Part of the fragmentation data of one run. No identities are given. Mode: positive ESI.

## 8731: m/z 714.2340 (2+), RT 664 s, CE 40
          m/z    Intensität
===========================
     110.0716           100
     129.1024            51
     120.0812            35
     136.0758            12
     185.1655             9
     195.0891             8
     103.0547             8
     102.0557             7
     169.0977             6
     179.0929             6
     226.1203             6
     159.0918             5
     129.0661             5
     728.6232             5
     121.0848             5
     842.5348             5
     111.0745             5
     155.0821             5
     260.1121             4
     131.0823             4
     186.1255             4
     209.1062             4
     425.2045             4
     721.7398             4
     127.0863             4
     185.1291             4
     122.0720             4
     167.0942             4

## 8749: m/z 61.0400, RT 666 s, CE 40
          m/z    Intensität
===========================
      61.0400           100
      50.9380             1
      52.0800             1

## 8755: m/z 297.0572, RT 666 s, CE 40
          m/z    Intensität
===========================
     256.0316           100
     250.9410            87
     232.9292            87
     140.0562            83
     274.0420            79
     212.0414            78
     117.0400            78
     184.0464            68
     189.0251            60
     119.0194            53
      82.0140            48
     210.0259            47
      99.0292            45
     168.0510            42
     255.9130            41
     166.0360            41
     145.0352            38
     214.9186            37
     101.0089            33
     158.0668            33
     171.0146            33
     135.0511            31
     143.0197            31
     273.9223            26
     226.8347            21

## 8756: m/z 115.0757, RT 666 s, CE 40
          m/z    Intensität
===========================
      69.0703           100
      80.0581            87
      98.0608            86
      70.0737            63
      97.0847            61
      74.9380            55
      72.0811            48
      55.0548            34
     113.0924            34
      70.0658            31
      86.0132            30

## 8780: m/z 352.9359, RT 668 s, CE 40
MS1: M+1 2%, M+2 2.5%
          m/z    Intensität
===========================
     176.9718           100
     158.9612            48
      98.9846            16

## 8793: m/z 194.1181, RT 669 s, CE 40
          m/z    Intensität
===========================
     176.9718           100
     158.9612            55
      98.9846            16
      72.0811             8
     123.0116             3

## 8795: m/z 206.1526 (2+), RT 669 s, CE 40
          m/z    Intensität
===========================
     206.1523           100
      84.0811            18
      70.0654            13
     241.1548             9
      58.0655             8
     150.0268             8
     184.1574             4
     149.0237             4
      84.0864             3
     128.1068             3
      60.0810             2
     204.0894             2
     158.9231             2
     138.0915             2
     177.9730             2
     106.0535             2
     106.8503             2
     111.1509             2
      69.4799             2
      58.3224             2

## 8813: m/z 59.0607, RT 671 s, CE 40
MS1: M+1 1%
          m/z    Intensität
===========================
      59.0607           100
      58.0653             1

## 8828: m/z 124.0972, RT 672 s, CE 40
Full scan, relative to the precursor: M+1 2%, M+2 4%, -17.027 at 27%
          m/z    Intensität
===========================
      82.9285           100
     112.0396            99
      83.0610            60
     115.1072            59
     120.8982            49

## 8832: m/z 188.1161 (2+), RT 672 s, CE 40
          m/z    Intensität
===========================
      84.0447           100
     183.1502            79
     100.5919            65
     133.5973            52
     102.0553            48
     165.1133            45
     117.1026            44
     188.1153            30
     228.1716            27
     130.0504            27
     169.0977            26
     246.1820            23
     129.0183            20
     156.1076            20
     100.0757            17
     304.2131            17
     226.3695            14
     179.1107            14
      56.0499            13
     127.0870            12
      84.0812            12
     170.1178            11
     146.0601            10
     117.9599            10
     125.0963             9
      58.0655             9
      60.0812             9
     207.5422             8

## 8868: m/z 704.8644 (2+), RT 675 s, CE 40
          m/z    Intensität
===========================
     176.9716           100
     352.9360            50
     158.9611            22
      98.9844             8

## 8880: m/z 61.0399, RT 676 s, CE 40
          m/z    Intensität
===========================
      61.0400           100
      61.0845             3
      61.0108             1

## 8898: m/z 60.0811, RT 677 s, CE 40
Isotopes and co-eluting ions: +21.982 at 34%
          m/z    Intensität
===========================
      60.0811           100
      60.0447            11
      60.0555             7
      59.0689             1

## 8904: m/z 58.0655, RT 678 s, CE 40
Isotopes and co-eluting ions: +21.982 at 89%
          m/z    Intensität
===========================
      58.0655           100
      56.0498             2

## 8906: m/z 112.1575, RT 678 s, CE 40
          m/z    Intensität
===========================
      95.0608           100
      70.0654            51

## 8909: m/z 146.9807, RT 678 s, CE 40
          m/z    Intensität
===========================
     129.0189           100
     123.9647            81
      91.0543            60
      84.0445            59
      68.9974            52
      87.0082            43
     130.0502            39
     127.0991            28

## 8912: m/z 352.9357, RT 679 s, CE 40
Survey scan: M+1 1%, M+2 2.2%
          m/z    Intensität
===========================
     176.9717           100
     158.9611            47
      98.9844            16

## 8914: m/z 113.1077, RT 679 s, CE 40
          m/z    Intensität
===========================
      69.1375           100

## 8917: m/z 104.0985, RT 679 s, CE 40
          m/z    Intensität
===========================
      60.0811           100
      58.0657             8
      59.0734             6

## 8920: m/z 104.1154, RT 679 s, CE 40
          m/z    Intensität
===========================
      60.0811           100
      58.0655             9
      59.0733             3

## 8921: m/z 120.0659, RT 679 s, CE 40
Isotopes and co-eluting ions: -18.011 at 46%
          m/z    Intensität
===========================
      74.0602           100
     102.0914            69
      56.0501            67
      92.0500            64

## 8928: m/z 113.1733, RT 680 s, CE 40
          m/z    Intensität
===========================
      69.1375           100
      66.1156             7
      60.0076             3

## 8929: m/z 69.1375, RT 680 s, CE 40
          m/z    Intensität
===========================
      69.1375           100
      51.0955             6

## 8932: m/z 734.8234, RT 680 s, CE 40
          m/z    Intensität
===========================
     382.9031           100
      84.0808            71
      72.0809            69
      86.0965            67
     558.8577            65
     490.8452            60
     315.8899            45
     151.0805            44

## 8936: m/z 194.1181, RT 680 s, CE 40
          m/z    Intensität
===========================
     176.9717           100
     158.9611            53
      98.9845            16
      72.0810             8
     123.0113             5
     194.1184             2

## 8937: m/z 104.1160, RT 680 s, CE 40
          m/z    Intensität
===========================
      60.0811           100
      58.0656             8

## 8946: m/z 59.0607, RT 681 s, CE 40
          m/z    Intensität
===========================
      59.0607           100
      58.0655            21

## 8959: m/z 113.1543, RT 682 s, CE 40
          m/z    Intensität
===========================
      69.1375           100

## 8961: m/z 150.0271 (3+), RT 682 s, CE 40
          m/z    Intensität
===========================
     150.0271           100
     122.0321            15
     122.0432             4
     121.0287             3
     106.0370             2
      66.0423             2
      89.0597             2
      94.0370             1
     121.0395             1
     304.2038             1
     104.0533             1
      65.0389             1
      56.0498             1
     304.2423             1
     122.0601             1
     133.0326             1
     118.0782             1
      88.0398             1
     364.8530             1
      93.0332             1
      95.4204             1
     168.0395             1
     112.0468             1
      84.8940             1
      90.0538             1
      86.1416             1
     155.0097             1

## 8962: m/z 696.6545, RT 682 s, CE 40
          m/z    Intensität
===========================
     304.2092           100
      72.0813            48
      86.0970            36
     193.9631            35
     463.5689            35
     308.1808            34
     413.4309            33
     272.1210            33
     444.5410            32
     166.8741            30
     106.0888            29
      51.0478            28

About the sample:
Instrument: Thermo Q Exactive HF-X Orbitrap
Preparation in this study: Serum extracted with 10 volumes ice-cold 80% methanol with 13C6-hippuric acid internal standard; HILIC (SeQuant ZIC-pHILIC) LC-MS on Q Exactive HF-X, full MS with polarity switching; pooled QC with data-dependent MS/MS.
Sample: run type: pooled QC; method: positive ion data-dependent MS/MS; material: Blood (serum); chromatography: HILIC; SeQuant ZIC- pHILIC (150 x 2.1mm,5um)
Dataset: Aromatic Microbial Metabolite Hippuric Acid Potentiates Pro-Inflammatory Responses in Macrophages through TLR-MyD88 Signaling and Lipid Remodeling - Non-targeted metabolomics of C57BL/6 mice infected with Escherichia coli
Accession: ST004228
